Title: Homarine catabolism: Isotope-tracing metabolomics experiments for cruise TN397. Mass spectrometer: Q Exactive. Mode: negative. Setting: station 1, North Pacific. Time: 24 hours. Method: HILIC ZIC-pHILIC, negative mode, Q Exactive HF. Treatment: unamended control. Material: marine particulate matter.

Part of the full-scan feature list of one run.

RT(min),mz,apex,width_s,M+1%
20.87,84.0273,1.3e5,93,-
20.87,117.0197,1.2e5,14,-
20.87,146.0544,9.3e4,10,-
20.87,169.0514,7.3e4,30,-
20.87,68.0242,6.2e4,24,-
20.87,153.0662,5.3e4,32,-
20.87,243.1000,5.1e4,25,-
20.87,93.0195,5.0e4,22,-
20.87,123.0667,4.8e4,18,-
20.87,124.0142,4.7e4,12,-
20.87,124.0587,4.5e4,15,-
20.87,213.0892,4.5e4,6,-
20.87,131.0435,4.5e4,33,-
20.88,74.0236,4.4e5,155,-
20.88,98.0349,1.9e5,79,-
20.88,100.0393,1.5e5,93,-
20.88,156.0407,5.3e4,21,-
20.90,69.0163,7.6e4,12,-
20.91,99.0077,5.3e4,31,-
20.91,226.9534,4.8e4,31,-
20.93,185.0463,4.6e4,31,-
20.95,61.0166,5.6e5,6,-
20.98,117.0198,1.4e5,10,-
20.98,211.0734,6.4e4,22,-
20.98,136.0143,6.2e4,16,-
20.98,232.0841,5.8e4,21,-
20.98,188.0937,5.7e4,21,-
20.98,213.0891,4.8e4,11,-
20.98,215.0684,4.7e4,5,-
20.98,114.0550,4.5e4,38,-
20.98,146.0464,4.4e4,14,-
20.98,217.0729,4.2e4,6,-
20.99,107.0369,9.2e4,13,-
20.99,185.0827,8.1e4,36,-
21.02,110.0355,4.0e5,8,-
21.02,98.9657,3.5e5,9,-
21.02,103.0290,4.3e4,7,-
21.04,61.0102,8.7e4,14,-
21.05,256.9468,5.9e4,18,-
21.10,101.0233,1.8e5,361,-
21.15,124.0393,4.8e4,12,-
21.15,158.0546,4.6e4,13,-
21.16,214.0807,7.0e4,18,-
21.16,192.0774,5.1e4,6,-
21.16,243.1001,4.6e4,19,-
21.18,97.0396,4.8e5,15,-
21.18,139.0616,4.6e4,27,-
21.19,61.0014,2.9e5,11,-
21.22,66.0166,8.3e4,99,-
21.22,164.0572,4.9e4,5,-
21.25,117.0196,1.2e5,10,-
21.25,213.0734,6.6e4,6,-
21.25,194.0567,5.9e4,19,-
21.25,108.0323,5.3e4,21,-
21.25,211.0735,4.8e4,27,-
21.27,90.0086,5.4e5,21,-
21.27,61.0086,1.2e5,22,-
21.27,123.0666,5.6e4,9,-
21.27,146.0464,5.5e4,30,-
21.27,68.0243,4.9e4,6,-
21.27,160.0702,4.5e4,28,-
21.27,241.0845,4.5e4,10,-
21.29,182.0467,4.2e4,6,-
21.30,86.0236,5.3e5,4,-
21.30,119.0479,4.8e4,31,-
21.32,115.0058,7.5e4,11,-
21.32,157.0114,5.6e4,11,-
21.33,263.9119,4.8e4,37,-
21.33,93.0003,4.6e4,35,-
21.35,98.9657,4.6e5,90,-
21.35,214.0805,6.7e4,11,-
21.36,107.0240,5.6e5,10,7
21.36,109.0033,5.4e4,53,-
21.38,110.0355,4.4e5,5,-
21.38,135.0667,1.2e5,31,-
21.38,94.0399,1.0e5,13,-
21.38,107.0369,9.3e4,24,-
21.38,112.0506,8.5e4,8,-
21.38,232.0840,6.6e4,43,-
21.38,158.0546,4.6e4,8,-
21.39,104.0243,1.6e5,78,-
21.39,61.0089,1.4e5,17,-
21.39,164.0571,4.6e4,6,-
21.41,90.0087,5.7e5,29,-
21.41,220.0838,5.1e4,50,-
21.41,174.0416,4.7e4,6,-
21.42,61.0174,4.2e5,6,-
21.42,94.0287,2.6e5,61,-
21.42,114.0187,2.1e5,105,-
21.42,213.0891,7.1e4,9,-
21.42,139.0616,4.8e4,14,-
21.46,214.0806,7.4e4,22,-
21.47,101.0233,1.6e5,12,-
21.47,207.9530,5.4e4,16,-
21.47,241.0845,5.2e4,28,-
21.49,208.9496,4.8e4,74,-
21.52,97.0396,5.0e5,19,-
21.52,99.0189,4.8e5,106,-
21.52,61.0174,4.6e5,6,-
21.52,121.0397,4.6e5,101,-
